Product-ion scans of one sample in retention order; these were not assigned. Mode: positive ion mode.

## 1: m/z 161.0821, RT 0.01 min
strong (>30%): 68.050 93.045 120.056 161.082
medium (5-30%): 54.034 69.045 79.029 95.061 96.045 111.055 119.061 121.064 134.071
weak (<5%): 66.034 67.030 94.053 107.061 108.056

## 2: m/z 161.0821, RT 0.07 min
strong (>30%): 93.045 120.056 161.082
medium (5-30%): 54.034 67.030 68.050 79.030 92.050 95.061 96.045 108.056 119.061 121.063 134.071
weak (<5%): 66.035 81.045 122.954 136.051

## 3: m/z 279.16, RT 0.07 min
strong (>30%): 149.023
medium (5-30%): 177.057 224.024 254.032

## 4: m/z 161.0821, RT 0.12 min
strong (>30%): 68.050 93.045 120.056 161.082
medium (5-30%): 54.034 67.030 79.030 92.050 95.061 96.045 108.056 111.056 119.061 121.063 134.071

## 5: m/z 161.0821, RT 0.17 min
strong (>30%): 93.045 120.056 161.082
medium (5-30%): 68.050 69.045 79.030 92.050 95.061 96.045 111.055 119.061 121.063 134.071
weak (<5%): 54.035 133.064 136.051

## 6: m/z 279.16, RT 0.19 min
strong (>30%): 149.023
medium (5-30%): 71.086 78.959 78.964

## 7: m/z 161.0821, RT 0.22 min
strong (>30%): 68.050 93.045 120.056 161.082
medium (5-30%): 54.034 79.029 92.050 95.061 96.045 111.056 119.060 121.064 134.071
weak (<5%): 67.030 78.046

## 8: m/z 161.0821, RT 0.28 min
strong (>30%): 68.050 93.045 120.056 161.082
medium (5-30%): 54.034 79.030 92.050 95.061 96.045 111.055 119.060 121.064 134.071
weak (<5%): 121.897 146.059

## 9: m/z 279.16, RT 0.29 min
strong (>30%): 64.572 149.023
medium (5-30%): 64.874 64.876 64.879 69.055 93.705 96.776 127.391 247.435

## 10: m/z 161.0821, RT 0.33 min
strong (>30%): 68.050 93.045 120.056 161.082
medium (5-30%): 54.035 79.029 92.050 95.061 96.045 111.056 119.060 121.063 134.071
weak (<5%): 81.045

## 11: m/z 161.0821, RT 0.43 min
strong (>30%): 93.045 120.056 161.082
medium (5-30%): 54.035 68.050 79.030 95.061 96.045 108.056 119.060 121.064 134.072
weak (<5%): 92.050 121.051

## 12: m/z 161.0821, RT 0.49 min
strong (>30%): 68.050 93.045 120.056 121.064 161.082
medium (5-30%): 54.034 67.030 79.030 92.050 95.061 96.045 107.061 119.060 134.071

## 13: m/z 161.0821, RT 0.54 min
strong (>30%): 68.050 93.045 120.056 161.082
medium (5-30%): 69.045 79.030 95.061 96.045 111.056 119.061 121.064 134.072
weak (<5%): 138.076

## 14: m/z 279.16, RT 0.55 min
strong (>30%): 149.023
medium (5-30%): 57.071 153.834

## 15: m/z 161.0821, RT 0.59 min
strong (>30%): 93.045 120.056 161.082
medium (5-30%): 54.035 68.050 79.030 95.061 96.045 111.056 119.061 121.064 134.071
weak (<5%): 67.030 69.045 92.050 100.083 108.056 141.961

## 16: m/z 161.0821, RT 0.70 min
strong (>30%): 68.050 93.045 120.056 121.064 161.082
medium (5-30%): 54.034 67.030 69.045 79.030 95.061 96.045 119.061 134.071
weak (<5%): 87.062 92.050

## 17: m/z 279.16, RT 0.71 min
strong (>30%): 149.023
medium (5-30%): 58.965 64.932 64.935 64.938 75.074 79.078 111.996 268.833

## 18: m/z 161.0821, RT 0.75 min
strong (>30%): 68.050 93.045 120.056 161.082
medium (5-30%): 54.034 79.029 95.061 96.045 119.060 121.064 134.071
weak (<5%): 52.019 69.045 92.050 136.050

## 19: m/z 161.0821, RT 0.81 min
strong (>30%): 68.050 93.045 120.056 121.064 161.082
medium (5-30%): 54.035 79.030 92.050 95.061 96.045 107.060 111.056 119.060 134.071
weak (<5%): 66.035 67.030 69.045 136.050

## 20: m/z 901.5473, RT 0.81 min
strong (>30%): 545.217
medium (5-30%): 499.212 517.222 518.227 527.207 529.222 530.227 535.234 546.220 555.201 573.212 574.215 605.238
weak (<5%): 69.070 473.193 500.211 501.233 563.227

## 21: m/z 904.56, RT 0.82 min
strong (>30%): 515.245 531.238 532.242 545.218 546.222 547.224 559.234
medium (5-30%): 485.234 500.217 501.222 516.251 518.227 519.232 530.226 548.227 560.237 574.217 575.219

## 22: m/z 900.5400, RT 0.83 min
strong (>30%): 545.218
medium (5-30%): 499.213 517.223 527.208 529.223 535.235 555.202 573.213 605.239
weak (<5%): 69.070 473.193 501.234 561.212 562.218 563.228

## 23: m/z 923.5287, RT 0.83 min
strong (>30%): 551.205
medium (5-30%): 552.208 569.215 595.195 645.231
weak (<5%): 523.211 585.210 586.218 596.198 601.240 627.220

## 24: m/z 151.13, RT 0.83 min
strong (>30%): 61.011 120.941
medium (5-30%): 69.935 70.942 72.938 90.948 102.930 105.917 109.015 128.971 135.928 138.951 146.982 151.131
weak (<5%): 68.943 70.958 108.017 117.917

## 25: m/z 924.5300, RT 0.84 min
strong (>30%): 551.206 552.209
medium (5-30%): 553.211 569.216 585.212 586.218 595.195 596.199 601.241 645.233
weak (<5%): 523.209 525.227 570.221 627.220 646.237

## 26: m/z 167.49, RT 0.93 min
strong (>30%): 79.022 134.920 152.930 157.011
medium (5-30%): 61.011 62.019 62.991 71.930 72.938 78.014 89.940 90.948 114.986 116.909 134.956 141.016 143.967 150.951

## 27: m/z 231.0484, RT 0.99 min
strong (>30%): 85.980
medium (5-30%): 114.092 148.970 231.048
weak (<5%): 131.118

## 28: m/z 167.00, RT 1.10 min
strong (>30%): 79.022 134.920 142.967 152.930 157.011
medium (5-30%): 61.011 62.991 71.930 72.938 78.014 88.953 90.948 116.909 139.000 141.016 143.967 149.023 150.951

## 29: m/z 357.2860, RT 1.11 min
strong (>30%): 114.092 131.118 227.175 244.202 340.259 357.286
medium (5-30%): 96.081 113.107 115.095 209.165 226.191 228.179 322.248 339.275
weak (<5%): 210.148 245.204 341.262

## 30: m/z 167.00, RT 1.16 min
strong (>30%): 79.022 134.920 142.967 152.930 157.011
medium (5-30%): 61.011 62.991 71.930 72.938 78.014 90.948 116.909 120.081 139.000 141.016 143.967 149.024 150.951

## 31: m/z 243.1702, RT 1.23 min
strong (>30%): 85.065 114.091
medium (5-30%): 113.060 115.095 131.118

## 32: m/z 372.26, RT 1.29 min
strong (>30%): 89.060 133.086 294.955
medium (5-30%): 61.011 225.885

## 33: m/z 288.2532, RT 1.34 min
strong (>30%): 102.092 288.253
medium (5-30%): 62.061 69.071 85.065 202.180
weak (<5%): 103.095 123.117 128.107 184.170

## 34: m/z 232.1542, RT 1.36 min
strong (>30%): 114.092
medium (5-30%): 132.102 214.144
weak (<5%): 55.055 96.081 101.060 115.076 115.095

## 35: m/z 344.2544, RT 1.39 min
strong (>30%): 114.092 227.175
medium (5-30%): 89.060 96.081 131.118 228.159 244.202 326.244 327.226
weak (<5%): 115.095 133.086 214.144

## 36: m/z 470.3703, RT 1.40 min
strong (>30%): 114.092 209.165 227.175 244.202 322.249 340.260 357.286 470.370
medium (5-30%): 96.081 113.108 131.118 226.191 228.160 339.276 358.290 435.333 452.360 453.345

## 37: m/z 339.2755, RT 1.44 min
strong (>30%): 114.091 339.275
medium (5-30%): 63.982 96.081 209.165 227.175
weak (<5%): 63.978 113.107 131.118 226.192

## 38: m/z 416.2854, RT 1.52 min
strong (>30%): 64.115 89.060
medium (5-30%): 64.111 133.086
weak (<5%): 51.152 53.120 61.377 67.515 70.564 74.279 138.279 362.458

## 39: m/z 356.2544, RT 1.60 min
strong (>30%): 114.092
medium (5-30%): 85.065 96.081 113.060 131.118 190.122 208.133 227.175 244.202
weak (<5%): 113.108 115.095

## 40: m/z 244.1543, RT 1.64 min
strong (>30%): 85.065 113.060 114.092
medium (5-30%): 132.102
weak (<5%): 115.095

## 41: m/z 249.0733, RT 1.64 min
strong (>30%): 188.925 249.073
medium (5-30%): 92.095 170.915 196.787 203.938 226.953 241.044

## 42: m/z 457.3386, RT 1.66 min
strong (>30%): 114.092 227.175
medium (5-30%): 96.081 131.118 209.164 226.191 228.159 244.202 327.228 340.259 357.286 439.329 440.315
weak (<5%): 65.036 115.094

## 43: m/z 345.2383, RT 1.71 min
strong (>30%): 114.092 228.159
medium (5-30%): 96.081 132.102 227.175 229.163 245.186 327.228
weak (<5%): 55.055 69.070 115.075 115.095

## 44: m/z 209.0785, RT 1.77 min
strong (>30%): 185.928 203.938
medium (5-30%): 65.010 134.920 167.954 185.964 186.928 209.079
weak (<5%): 65.006 149.096 152.930

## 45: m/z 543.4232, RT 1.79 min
strong (>30%): 64.042 114.092
medium (5-30%): 227.176 228.160 244.202 339.271 340.257 357.284 359.912 361.980 470.371
weak (<5%): 65.004 139.176 499.022

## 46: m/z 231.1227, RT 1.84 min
strong (>30%): 83.086 111.081
medium (5-30%): 55.055 57.034 69.070 84.089 93.070 129.091 139.075 157.086 175.096 231.122
weak (<5%): 55.018 67.055 95.086 121.065 226.955

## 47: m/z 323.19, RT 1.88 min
strong (>30%): 323.194
weak (<5%): 136.968 245.930 246.911 246.936

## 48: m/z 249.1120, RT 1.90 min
strong (>30%): 131.086 159.080 187.075 231.101 249.112
medium (5-30%): 73.029 129.070 143.085 144.057 145.065 157.064 161.096 171.081 175.076 177.091 188.925 189.091 204.079

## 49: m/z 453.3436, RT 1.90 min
strong (>30%): 114.091 209.165 226.191 228.159 322.248 435.333 453.343
medium (5-30%): 96.081 113.108 208.182 210.168 227.175 321.264 323.254 339.275 340.258 436.335
weak (<5%): 210.149

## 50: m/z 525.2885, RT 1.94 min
strong (>30%): 525.288
medium (5-30%): 64.062
weak (<5%): 59.940 144.859 256.205

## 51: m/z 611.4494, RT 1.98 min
strong (>30%): 114.091
medium (5-30%): 209.165 226.191 227.175 228.159 244.202 322.247 339.275 340.258 341.242 357.285 453.344
weak (<5%): 96.081 131.118 452.358 470.369

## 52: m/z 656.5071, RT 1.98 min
strong (>30%): 114.091 227.175
medium (5-30%): 209.164 228.159 244.202 322.249 339.275 340.260 341.242 357.285 453.346
weak (<5%): 74.042 131.118 201.761 210.166 347.370 452.359 470.367

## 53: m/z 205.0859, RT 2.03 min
strong (>30%): 131.086 151.039 159.080 169.065 187.075 205.086
medium (5-30%): 84.960 119.086 141.070 145.065 149.023 161.096 188.079
weak (<5%): 91.055 107.050 144.057

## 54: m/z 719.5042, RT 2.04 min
strong (>30%): 719.503
weak (<5%): 204.986 392.273 459.974

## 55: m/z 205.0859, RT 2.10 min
strong (>30%): 149.023 159.080 187.075 205.085
medium (5-30%): 64.038 64.041 84.960 131.086 145.064 151.039 161.059 161.096 169.064 182.915 188.079

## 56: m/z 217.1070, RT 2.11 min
strong (>30%): 111.044 155.070 173.081
medium (5-30%): 55.055 83.050 89.060 101.060 127.075 129.055 156.074 157.011 217.107
weak (<5%): 85.065 87.044 89.024 112.048 174.084

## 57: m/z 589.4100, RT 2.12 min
strong (>30%): 589.413
weak (<5%): 64.032 64.036

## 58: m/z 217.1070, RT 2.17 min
strong (>30%): 111.044 155.070 173.081
medium (5-30%): 55.055 64.040 83.050 87.045 89.024 89.060 101.060 127.075 129.055 156.074 157.011 217.107
weak (<5%): 83.086 85.065 174.085

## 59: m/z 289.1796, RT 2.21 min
strong (>30%): 271.169 289.180
medium (5-30%): 95.086 107.086 121.065 147.080 155.086 159.080 163.076 171.080 173.096 175.075 187.075 201.091 211.112 253.158 272.172
weak (<5%): 109.102

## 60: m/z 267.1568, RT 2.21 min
strong (>30%): 267.157
medium (5-30%): 73.047 91.058 208.091 239.146 249.147
weak (<5%): 63.958 112.124 166.045 220.884 255.938

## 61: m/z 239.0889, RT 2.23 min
strong (>30%): 63.922 239.088
medium (5-30%): 89.060 158.154 234.171

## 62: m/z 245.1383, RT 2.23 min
strong (>30%): 83.086 97.102 125.096
medium (5-30%): 55.055 57.034 67.055 69.034 79.055 81.070 93.070 98.105 107.086 126.099 135.080 171.101 189.112 245.138
weak (<5%): 153.091

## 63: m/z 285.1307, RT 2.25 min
strong (>30%): 114.092 285.130
medium (5-30%): 55.935 217.912 229.092 247.102
weak (<5%): 108.113 137.966 238.225 249.016

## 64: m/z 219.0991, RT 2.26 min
strong (>30%): 192.962 219.099
medium (5-30%): 65.890 134.956 150.951 152.967
weak (<5%): 62.019 98.976 157.011 168.962 196.957 203.144

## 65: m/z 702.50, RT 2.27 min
strong (>30%): 701.494 702.497

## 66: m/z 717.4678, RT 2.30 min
strong (>30%): 717.469
weak (<5%): 98.919 206.160 297.680 368.135 643.169 684.303

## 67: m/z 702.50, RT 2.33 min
strong (>30%): 702.497
weak (<5%): 65.295

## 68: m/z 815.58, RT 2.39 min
strong (>30%): 815.580
medium (5-30%): 64.086

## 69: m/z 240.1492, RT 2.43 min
strong (>30%): 147.092 195.092 240.149
medium (5-30%): 69.034 84.960 119.060 148.095 180.984 196.095
weak (<5%): 94.066 162.973

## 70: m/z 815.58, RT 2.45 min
strong (>30%): 815.580
weak (<5%): 69.087 189.029

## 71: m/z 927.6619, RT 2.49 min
strong (>30%): 927.662

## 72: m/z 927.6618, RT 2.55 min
strong (>30%): 927.661
weak (<5%): 64.453

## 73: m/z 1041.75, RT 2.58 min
strong (>30%): 1040.746 1041.748

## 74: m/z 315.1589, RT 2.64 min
strong (>30%): 271.169 315.159
medium (5-30%): 155.085 253.158 272.172
weak (<5%): 95.086 171.080 185.096 197.096 211.112

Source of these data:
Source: Euphorbiaceae
Acquired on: Q-Exactive Plus
Preparation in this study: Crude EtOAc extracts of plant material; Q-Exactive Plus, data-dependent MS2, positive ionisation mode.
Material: plant crude extract
Setting: New Caledonia
Method: Q-Exactive Plus, ddMS2, positive mode
Extract: ethyl acetate
Project: New Caledonian Euphorbiaceae part1
Keywords: euphorbiaceae, new-caledonia
MassIVE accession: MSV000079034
